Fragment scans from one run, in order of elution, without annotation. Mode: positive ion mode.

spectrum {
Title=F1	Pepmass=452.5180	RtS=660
m/z;Height
295.133;999
354.291;929
268.858;894
352.103;876
256.259;859
109.020;842
395.187;842
163.146;806
99.117;771
413.255;771
440.882;753
450.210;718
450.507;718
226.950;701
}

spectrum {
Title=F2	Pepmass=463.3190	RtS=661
m/z;Height
226.948;999
158.960;628
275.158;553
394.214;477
149.024;409
159.966;386
242.286;386
242.241;379
420.954;379
461.497;363
298.176;348
179.061;340
133.136;333
419.305;333
}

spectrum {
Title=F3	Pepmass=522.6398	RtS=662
m/z;Height
520.580;999
455.310;749
320.863;447
252.873;366
184.889;345
388.852;341
270.317;338
456.316;292
226.952;260
514.234;243
228.025;229
480.516;204
470.900;197
496.353;193
}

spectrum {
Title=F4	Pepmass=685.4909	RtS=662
m/z;Height
683.430;999
221.198;118
174.155;112
424.896;100
430.921;98
265.164;96
123.083;94
390.875;94
141.049;92
255.159;92
636.333;92
397.442;86
420.791;86
312.303;84
}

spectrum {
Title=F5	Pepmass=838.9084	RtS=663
m/z;Height
226.952;999
566.887;434
158.967;278
702.862;256
430.920;215
294.934;169
362.923;156
219.216;130
634.875;128
382.181;126
498.915;126
205.041;115
265.958;115
90.972;111
}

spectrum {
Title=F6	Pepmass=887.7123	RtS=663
m/z;Height
455.311;999
456.315;289
226.950;145
362.923;142
421.256;87
430.916;72
158.963;64
467.531;60
140.067;59
438.497;57
232.097;52
816.543;52
863.614;51
885.805;51
}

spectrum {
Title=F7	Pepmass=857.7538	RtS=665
m/z;Height
643.490;999
839.686;825
181.045;817
449.287;706
531.362;698
158.962;690
438.505;658
279.157;610
559.400;610
854.622;571
533.380;555
854.482;555
378.274;547
439.507;539
}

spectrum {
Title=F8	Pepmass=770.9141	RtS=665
m/z;Height
226.952;999
430.918;397
498.903;269
337.104;217
566.889;210
158.964;198
499.896;171
338.104;157
363.919;121
263.191;114
173.015;110
215.114;110
164.921;107
768.502;107
}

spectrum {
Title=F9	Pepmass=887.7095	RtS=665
m/z;Height
455.312;999
456.316;355
226.947;162
466.531;81
430.912;77
438.500;76
591.266;74
457.315;62
529.328;60
883.714;60
242.918;57
884.709;54
449.235;53
352.889;51
}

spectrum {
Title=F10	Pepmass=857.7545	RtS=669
m/z;Height
226.951;999
449.279;411
477.320;339
505.347;316
713.574;316
714.575;312
587.420;307
377.266;298
839.669;294
461.366;289
439.507;285
854.470;285
643.492;280
658.527;280
}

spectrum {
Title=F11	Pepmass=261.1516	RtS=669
m/z;Height
255.773;999
259.289;838
190.983;803
196.143;731
259.087;678
}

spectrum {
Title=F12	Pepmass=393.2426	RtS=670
m/z;Height
158.961;999
178.984;581
391.210;561
185.011;320
190.970;313
346.795;307
277.340;300
149.018;287
164.915;287
237.952;287
391.265;287
304.836;281
256.958;268
391.237;261
}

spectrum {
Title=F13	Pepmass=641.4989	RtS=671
m/z;Height
639.404;999
226.950;157
639.885;152
638.484;102
638.434;101
108.085;99
483.255;95
441.302;91
404.932;90
639.499;90
158.964;88
310.243;88
506.546;88
283.332;86
}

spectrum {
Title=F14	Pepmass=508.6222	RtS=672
m/z;Height
371.169;999
506.537;760
142.937;556
464.746;556
184.887;545
466.503;522
471.096;511
135.031;500
215.082;500
243.296;488
284.321;488
203.094;477
437.218;477
478.795;477
}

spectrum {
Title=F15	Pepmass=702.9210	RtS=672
m/z;Height
226.949;999
430.916;837
362.923;414
158.963;393
636.424;224
498.908;215
566.898;213
637.415;166
567.886;155
701.401;150
669.467;146
526.520;113
669.961;109
295.873;106
}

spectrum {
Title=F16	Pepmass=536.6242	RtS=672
m/z;Height
284.295;999
534.557;999
256.264;929
453.781;859
265.966;697
471.796;697
229.079;685
365.106;662
304.788;615
252.316;581
334.800;569
336.923;557
492.566;557
521.401;546
}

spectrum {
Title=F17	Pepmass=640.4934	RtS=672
m/z;Height
637.436;999
507.335;525
419.993;475
243.172;467
226.948;431
439.238;388
637.681;381
283.272;367
510.757;359
549.685;359
638.428;359
574.627;352
216.924;338
434.949;338
}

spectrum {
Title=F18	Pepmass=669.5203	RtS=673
m/z;Height
226.951;999
667.392;833
362.928;563
667.422;479
667.500;386
430.914;252
312.311;231
397.153;231
498.906;231
647.777;224
363.928;220
488.823;220
311.289;213
197.154;206
}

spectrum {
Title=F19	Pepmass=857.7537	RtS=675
m/z;Height
226.951;999
438.496;823
449.286;738
158.960;594
508.585;522
644.495;522
531.361;516
459.344;509
309.196;503
601.452;489
616.494;464
658.498;464
461.361;451
585.431;451
}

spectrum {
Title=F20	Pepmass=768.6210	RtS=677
m/z;Height
226.952;999
592.529;682
430.915;435
498.898;344
593.534;300
362.932;187
634.873;185
566.893;180
766.534;166
227.950;163
142.937;139
353.090;125
263.168;122
289.932;122
}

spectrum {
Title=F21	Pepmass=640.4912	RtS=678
m/z;Height
637.430;999
638.421;897
226.951;802
570.321;614
404.312;582
158.963;464
130.156;441
636.469;425
575.394;409
272.194;401
378.918;401
441.309;393
437.151;378
357.144;370
}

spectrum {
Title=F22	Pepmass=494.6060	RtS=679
m/z;Height
226.953;999
158.963;722
452.476;694
270.312;659
362.930;645
492.552;534
456.324;513
491.316;444
455.322;409
492.660;402
492.296;395
142.160;382
272.297;368
426.807;361
}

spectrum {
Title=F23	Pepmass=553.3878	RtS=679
m/z;Height
497.280;999
550.628;384
551.354;353
498.285;348
508.545;232
509.552;181
499.285;136
282.319;111
441.216;108
442.223;101
551.636;95
296.322;91
389.434;79
550.750;79
}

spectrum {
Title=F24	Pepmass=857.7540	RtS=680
m/z;Height
226.949;999
643.487;795
791.563;754
790.538;689
438.511;608
556.859;520
559.402;496
362.927;485
430.919;485
449.289;468
658.507;432
671.511;409
437.363;386
657.539;380
}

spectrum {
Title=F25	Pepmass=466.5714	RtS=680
m/z;Height
463.782;999
464.523;706
362.919;488
463.281;405
457.306;383
464.367;376
265.959;368
157.120;353
459.215;353
230.901;346
427.284;338
352.795;323
237.216;315
464.291;315
}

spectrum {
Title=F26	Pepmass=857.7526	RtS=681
m/z;Height
226.954;999
790.541;491
439.510;427
181.047;405
631.489;400
184.890;378
573.416;378
853.612;373
855.659;373
634.894;367
505.345;346
643.493;340
568.906;329
602.448;329
}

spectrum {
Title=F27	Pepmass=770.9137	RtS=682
m/z;Height
226.951;999
768.557;420
498.898;309
634.399;252
430.909;240
566.887;240
636.422;191
634.452;162
158.964;154
592.528;148
593.527;146
362.919;140
90.982;114
635.407;114
}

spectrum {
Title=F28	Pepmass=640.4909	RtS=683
m/z;Height
283.259;999
637.422;999
638.419;581
415.237;467
278.223;434
108.083;426
135.010;409
171.005;401
601.421;385
203.037;377
432.900;368
636.413;368
637.595;368
119.084;360
}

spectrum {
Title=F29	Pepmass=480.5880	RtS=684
m/z;Height
441.289;999
254.283;553
337.162;553
98.981;542
375.255;542
401.283;531
443.317;531
477.273;521
411.123;510
231.109;478
207.006;468
243.283;468
478.331;468
355.126;446
}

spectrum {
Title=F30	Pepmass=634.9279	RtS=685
m/z;Height
362.925;999
226.950;787
158.962;498
633.418;414
498.898;406
430.914;351
569.307;333
363.929;267
438.224;245
566.889;238
311.301;201
597.527;194
221.116;172
294.944;168
}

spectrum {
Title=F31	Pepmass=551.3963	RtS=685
m/z;Height
508.539;999
509.542;549
481.265;184
298.338;137
249.091;135
140.079;127
200.926;127
214.110;127
282.317;127
548.451;125
122.093;122
549.006;118
254.285;115
256.271;115
}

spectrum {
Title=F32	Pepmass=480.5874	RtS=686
m/z;Height
441.296;999
148.001;658
336.771;573
478.278;561
433.325;548
411.101;500
243.944;487
257.302;487
149.014;463
366.714;463
343.219;451
226.945;378
477.483;378
}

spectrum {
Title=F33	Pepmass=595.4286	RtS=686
m/z;Height
362.922;999
525.285;999
226.949;929
430.905;894
388.854;837
456.848;802
592.904;755
340.361;639
578.972;639
301.132;615
593.376;581
431.914;569
161.106;557
494.542;546
}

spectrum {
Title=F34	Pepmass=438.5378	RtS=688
m/z;Height
214.253;999
371.164;573
253.059;478
284.305;452
304.143;452
204.948;426
427.478;426
436.364;426
432.881;417
285.292;400
146.114;391
403.797;382
406.694;374
435.656;374
}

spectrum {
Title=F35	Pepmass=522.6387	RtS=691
m/z;Height
520.582;999
519.331;664
270.314;644
122.095;606
519.834;573
388.851;458
520.426;451
252.881;387
330.847;380
109.104;361
246.121;361
375.836;361
227.999;355
520.331;335
}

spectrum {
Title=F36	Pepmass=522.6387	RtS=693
m/z;Height
270.315;999
520.579;909
519.300;765
455.313;594
485.291;549
102.090;540
184.886;540
281.106;531
520.429;531
230.926;522
519.865;513
385.184;486
483.978;486
406.842;459
}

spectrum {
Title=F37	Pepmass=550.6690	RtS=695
m/z;Height
508.544;999
481.260;244
509.547;222
548.896;83
477.306;69
172.061;68
290.251;66
461.255;66
400.949;62
547.293;62
199.096;61
254.289;61
239.151;60
506.568;60
}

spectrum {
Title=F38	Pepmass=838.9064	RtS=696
m/z;Height
226.950;999
158.963;310
430.910;238
566.890;220
583.250;203
702.855;178
634.875;160
498.894;154
770.381;154
636.434;131
362.927;127
634.409;118
294.937;116
524.828;113
}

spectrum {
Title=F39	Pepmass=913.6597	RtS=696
m/z;Height
226.955;999
362.922;952
659.356;821
911.587;644
313.255;616
910.788;570
911.665;514
309.995;485
501.359;485
648.528;485
200.947;476
677.889;476
311.268;467
423.176;448
}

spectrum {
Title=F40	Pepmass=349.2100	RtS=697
m/z;Height
272.845;999
218.184;816
347.256;683
181.086;633
261.139;600
59.930;583
108.079;583
347.174;583
}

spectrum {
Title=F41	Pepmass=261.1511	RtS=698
m/z;Height
259.148;999
259.077;947
244.162;649
135.095;636
215.095;623
259.186;623
243.140;584
180.986;519
128.827;493
188.980;493
199.035;493
259.120;376
}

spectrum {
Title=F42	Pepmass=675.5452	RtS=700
m/z;Height
232.904;999
435.275;730
634.412;549
200.948;419
265.963;373
436.293;342
589.476;342
588.460;337
164.916;311
168.957;305
672.388;285
637.165;269
640.450;269
395.209;264
}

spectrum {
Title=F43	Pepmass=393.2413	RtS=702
m/z;Height
226.947;999
155.061;645
158.966;493
189.080;493
201.090;468
279.225;455
}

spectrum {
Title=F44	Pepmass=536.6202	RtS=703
m/z;Height
494.529;999
284.294;765
142.938;690
534.561;556
453.779;449
386.852;379
495.532;373
273.134;360
141.054;354
270.270;341
256.263;316
285.298;310
408.769;303
278.226;285
}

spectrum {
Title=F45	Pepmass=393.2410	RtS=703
m/z;Height
362.202;999
158.964;954
283.170;731
226.962;716
229.985;701
391.280;701
190.993;686
283.965;626
390.238;626
226.941;597
373.192;581
338.161;567
354.801;552
349.278;522
}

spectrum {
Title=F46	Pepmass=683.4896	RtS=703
m/z;Height
681.431;999
226.945;806
619.542;715
680.443;636
158.969;624
287.153;567
245.112;556
135.054;522
374.909;522
283.266;511
456.858;488
430.981;466
605.906;466
617.444;466
}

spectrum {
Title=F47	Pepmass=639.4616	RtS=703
m/z;Height
636.424;999
637.413;833
569.313;261
282.307;245
283.262;236
440.962;224
427.233;220
297.212;216
304.232;211
294.937;207
349.315;207
507.307;207
210.110;195
396.207;195
}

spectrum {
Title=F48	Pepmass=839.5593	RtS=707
m/z;Height
226.950;999
837.471;451
583.254;381
430.913;315
837.586;269
637.417;265
567.900;203
498.906;201
362.922;155
702.864;152
265.966;142
566.889;133
837.669;129
771.471;119
}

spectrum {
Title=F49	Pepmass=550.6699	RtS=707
m/z;Height
508.545;999
509.553;235
278.286;91
269.306;61
444.229;60
520.332;60
266.281;54
482.573;53
534.568;52
404.217;51
215.090;50
257.281;49
271.148;49
243.942;48
}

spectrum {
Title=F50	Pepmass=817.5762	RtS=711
m/z;Height
815.510;999
249.000;353
158.965;326
313.274;299
814.608;212
813.646;209
589.477;198
226.950;179
591.491;179
353.263;176
814.700;171
399.218;144
161.117;133
766.362;133
}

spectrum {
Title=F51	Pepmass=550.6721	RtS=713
m/z;Height
508.543;999
509.545;511
284.288;148
481.260;98
296.310;97
548.844;75
521.025;71
437.983;70
277.184;68
466.522;68
547.832;68
177.106;67
489.020;67
256.259;65
}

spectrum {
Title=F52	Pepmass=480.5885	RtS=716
m/z;Height
242.288;999
393.174;828
133.102;642
478.489;613
106.084;571
478.238;542
336.394;528
441.308;528
477.483;385
}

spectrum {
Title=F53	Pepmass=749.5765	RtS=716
m/z;Height
226.949;999
495.295;989
473.302;961
747.840;903
311.264;720
710.379;644
746.843;634
680.461;567
746.544;538
243.943;500
432.388;480
243.095;471
382.825;461
495.578;461
}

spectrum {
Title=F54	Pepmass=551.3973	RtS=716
m/z;Height
508.545;999
509.551;350
481.260;209
254.279;117
548.543;109
183.222;84
284.294;74
534.508;68
287.141;66
298.354;65
485.345;65
116.106;61
131.069;61
366.408;61
}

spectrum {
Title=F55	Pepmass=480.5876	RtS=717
m/z;Height
242.283;999
478.769;636
342.230;601
243.940;545
228.266;522
478.342;500
437.256;477
438.885;465
477.333;465
371.163;454
158.970;443
210.218;443
462.503;443
208.956;431
}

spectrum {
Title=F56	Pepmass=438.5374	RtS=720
m/z;Height
371.164;999
402.826;557
155.067;480
371.201;471
418.261;461
300.982;451
374.260;442
406.224;442
227.203;432
235.137;432
301.176;413
214.251;404
372.159;404
426.692;404
}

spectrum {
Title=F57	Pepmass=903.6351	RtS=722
m/z;Height
837.478;999
839.493;577
838.479;370
226.951;347
840.491;233
430.906;174
836.473;174
566.884;165
901.700;150
575.264;139
841.513;125
583.249;112
498.894;106
158.965;101
}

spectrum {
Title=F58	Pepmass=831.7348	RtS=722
m/z;Height
729.561;999
730.565;437
207.098;289
731.564;273
501.351;215
523.461;203
545.453;182
473.327;180
828.681;180
299.195;156
291.190;135
813.668;135
430.917;133
585.447;133
}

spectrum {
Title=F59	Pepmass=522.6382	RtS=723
m/z;Height
520.579;999
320.861;544
464.520;346
265.958;292
308.195;287
353.221;242
519.570;242
225.179;237
216.932;232
271.282;222
254.280;218
268.304;218
183.167;203
189.157;198
}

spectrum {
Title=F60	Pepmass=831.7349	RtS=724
m/z;Height
729.561;999
730.563;375
523.465;343
731.571;333
207.092;217
226.948;213
473.320;201
829.652;187
617.469;175
664.463;168
828.673;160
827.672;158
575.428;142
581.231;142
}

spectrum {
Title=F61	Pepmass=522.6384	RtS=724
m/z;Height
520.572;999
478.322;789
520.324;697
492.281;684
126.025;671
317.143;657
270.310;644
503.320;644
219.136;631
317.924;618
517.171;618
486.299;605
198.216;591
413.280;591
}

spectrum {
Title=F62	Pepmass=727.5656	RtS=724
m/z;Height
685.437;999
686.431;402
119.084;305
662.437;221
681.464;205
663.421;202
687.439;188
267.269;157
592.804;148
388.846;126
661.436;126
725.016;126
657.401;121
451.311;119
}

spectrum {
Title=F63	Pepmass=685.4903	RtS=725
m/z;Height
683.437;999
226.954;217
362.929;158
185.129;155
379.929;139
598.325;139
683.515;130
618.417;127
681.438;125
683.617;123
263.127;118
682.444;118
566.892;115
682.719;115
}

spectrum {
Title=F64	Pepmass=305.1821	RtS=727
m/z;Height
303.146;999
120.885;483
302.136;460
303.230;460
122.096;438
171.109;438
236.126;415
289.137;404
303.106;337
}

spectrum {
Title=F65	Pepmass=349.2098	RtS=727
m/z;Height
347.183;999
347.151;980
219.178;961
264.825;867
347.125;867
210.997;830
150.067;810
305.178;810
268.164;754
218.172;678
291.151;678
347.239;678
}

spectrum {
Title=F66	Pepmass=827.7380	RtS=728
m/z;Height
729.564;999
730.574;249
451.347;237
501.350;233
291.190;159
545.463;140
226.949;135
586.438;111
523.479;107
692.833;99
197.120;98
685.516;95
494.569;92
825.543;92
}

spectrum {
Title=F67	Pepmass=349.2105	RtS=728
m/z;Height
347.261;999
304.260;632
283.228;607
303.153;557
347.169;519
217.035;468
305.215;468
289.140;455
}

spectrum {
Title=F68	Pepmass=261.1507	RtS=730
m/z;Height
259.114;999
126.903;831
259.077;811
207.763;624
137.085;544
122.977;534
259.143;495
149.073;445
219.101;445
259.221;435
180.984;425
243.081;356
94.919;346
149.969;346
}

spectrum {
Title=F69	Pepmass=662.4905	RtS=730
m/z;Height
226.949;999
395.204;688
409.198;660
660.416;631
298.269;528
311.298;518
396.232;500
438.303;490
535.226;471
577.299;471
599.096;471
264.260;452
442.874;452
412.233;433
}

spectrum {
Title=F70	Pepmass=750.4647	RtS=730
m/z;Height
709.379;999
711.374;859
710.381;794
712.378;238
747.853;167
693.352;155
226.952;146
746.581;109
239.255;89
747.508;85
695.337;74
747.630;71
193.086;70
573.237;68
}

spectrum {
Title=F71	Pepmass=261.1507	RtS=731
m/z;Height
259.105;999
259.135;545
259.073;522
228.202;500
259.286;500
187.061;477
190.976;454
190.896;443
}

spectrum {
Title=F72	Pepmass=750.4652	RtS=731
m/z;Height
709.379;999
711.378;708
710.379;423
712.378;196
226.946;104
693.349;50
694.343;47
695.351;45
}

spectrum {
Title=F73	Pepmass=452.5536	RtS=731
m/z;Height
450.204;999
419.245;935
243.283;871
405.304;725
254.282;709
183.005;629
413.968;629
259.029;612
180.984;596
410.985;596
430.014;580
}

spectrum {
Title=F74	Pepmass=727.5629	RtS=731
m/z;Height
685.432;999
686.435;784
662.442;229
687.437;157
723.555;102
526.299;101
664.419;96
663.426;89
430.921;84
725.200;80
631.368;79
683.171;79
226.956;77
323.162;77
}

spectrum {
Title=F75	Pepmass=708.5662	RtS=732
m/z;Height
495.266;999
663.451;948
551.327;690
664.449;346
439.200;293
552.326;293
497.272;219
496.270;213
607.394;158
665.457;139
705.466;130
609.384;122
608.394;117
667.359;109
}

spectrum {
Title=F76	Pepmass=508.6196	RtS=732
m/z;Height
506.555;999
144.076;593
171.062;593
158.075;582
256.300;571
304.885;571
228.239;516
372.167;516
270.316;494
437.239;494
505.501;494
162.999;483
323.147;472
415.238;461
}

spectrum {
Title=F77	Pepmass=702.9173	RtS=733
m/z;Height
226.949;999
430.911;633
495.260;373
158.963;361
362.925;260
636.425;257
701.396;255
663.452;193
699.498;166
637.408;163
566.889;127
632.434;123
662.450;121
431.921;109
}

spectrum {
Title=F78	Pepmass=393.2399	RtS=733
m/z;Height
158.963;999
391.220;459
352.821;449
190.886;408
368.831;408
226.950;398
340.872;388
308.143;377
190.985;367
218.910;367
159.962;357
327.175;357
391.131;357
}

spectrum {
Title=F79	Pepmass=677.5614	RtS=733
m/z;Height
664.465;999
640.926;715
439.196;666
495.260;647
590.465;637
265.988;607
409.201;597
303.188;558
591.353;548
663.445;539
645.494;509
638.460;480
497.277;470
551.327;460
}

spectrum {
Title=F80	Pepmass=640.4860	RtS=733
m/z;Height
638.413;999
637.409;734
226.953;474
638.609;339
525.588;327
283.264;322
301.223;316
373.151;310
395.170;299
638.675;282
229.072;260
174.129;248
410.196;248
339.191;243
}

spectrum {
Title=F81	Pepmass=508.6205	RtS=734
m/z;Height
437.226;999
441.309;817
256.298;747
256.252;736
199.106;484
505.154;484
423.150;464
506.855;464
371.162;454
466.476;454
506.944;454
271.321;434
386.399;424
439.151;424
}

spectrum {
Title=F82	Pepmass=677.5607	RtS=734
m/z;Height
663.456;999
664.460;601
495.262;529
435.284;500
551.330;473
496.265;424
439.206;368
540.873;244
590.475;244
591.465;231
636.425;231
675.454;226
417.262;204
638.390;199
}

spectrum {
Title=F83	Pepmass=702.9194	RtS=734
m/z;Height
495.265;999
663.453;589
430.912;519
226.949;507
439.199;440
551.327;329
701.397;191
638.439;161
498.898;150
362.926;145
698.998;141
636.424;128
637.404;128
699.489;123
}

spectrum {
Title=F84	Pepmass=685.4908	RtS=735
m/z;Height
683.434;999
664.443;410
665.452;394
}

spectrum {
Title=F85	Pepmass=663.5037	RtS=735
m/z;Height
495.264;999
439.200;696
383.138;377
607.387;334
384.144;299
496.266;270
226.951;246
430.904;216
661.474;216
608.391;214
362.922;201
158.963;198
661.389;196
660.423;155
}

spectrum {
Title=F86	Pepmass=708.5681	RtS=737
m/z;Height
495.265;999
663.453;885
551.327;506
664.455;465
496.268;292
439.201;278
552.331;145
607.389;139
665.456;98
440.205;76
497.271;65
608.393;63
553.332;40
}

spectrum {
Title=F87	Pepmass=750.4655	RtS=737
m/z;Height
709.378;999
711.379;610
710.383;558
712.380;223
685.431;115
713.386;67
686.438;48
693.351;41
}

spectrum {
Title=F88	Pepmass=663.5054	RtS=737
m/z;Height
495.265;999
439.203;771
496.271;586
607.389;415
226.950;320
383.136;282
551.323;243
440.202;219
158.963;185
608.392;178
384.154;150
497.266;140
660.421;135
327.076;125
}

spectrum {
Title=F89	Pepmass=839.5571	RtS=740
m/z;Height
837.685;999
227.008;891
173.121;425
583.393;323
431.023;205
175.165;195
363.018;183
174.123;157
703.045;157
581.385;154
509.350;135
582.380;135
635.038;135
177.182;131
}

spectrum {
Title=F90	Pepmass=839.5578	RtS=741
m/z;Height
837.471;999
226.949;525
173.077;339
583.242;318
566.887;203
158.963;202
702.861;182
634.877;176
637.418;159
430.906;154
773.394;148
837.601;142
362.921;110
581.230;99
}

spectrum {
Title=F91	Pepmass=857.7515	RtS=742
m/z;Height
755.577;999
756.575;417
226.949;248
501.349;191
854.741;190
839.668;182
651.420;146
207.098;139
549.497;137
502.355;115
757.592;105
769.612;105
718.839;96
208.104;90
}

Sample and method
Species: Cyanobacteria
Mass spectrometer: maXis
Preparation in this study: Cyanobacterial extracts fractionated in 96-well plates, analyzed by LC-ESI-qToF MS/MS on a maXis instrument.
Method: LC-ESI-qToF MS/MS, maXis
Study: Cyanobacteria
Repository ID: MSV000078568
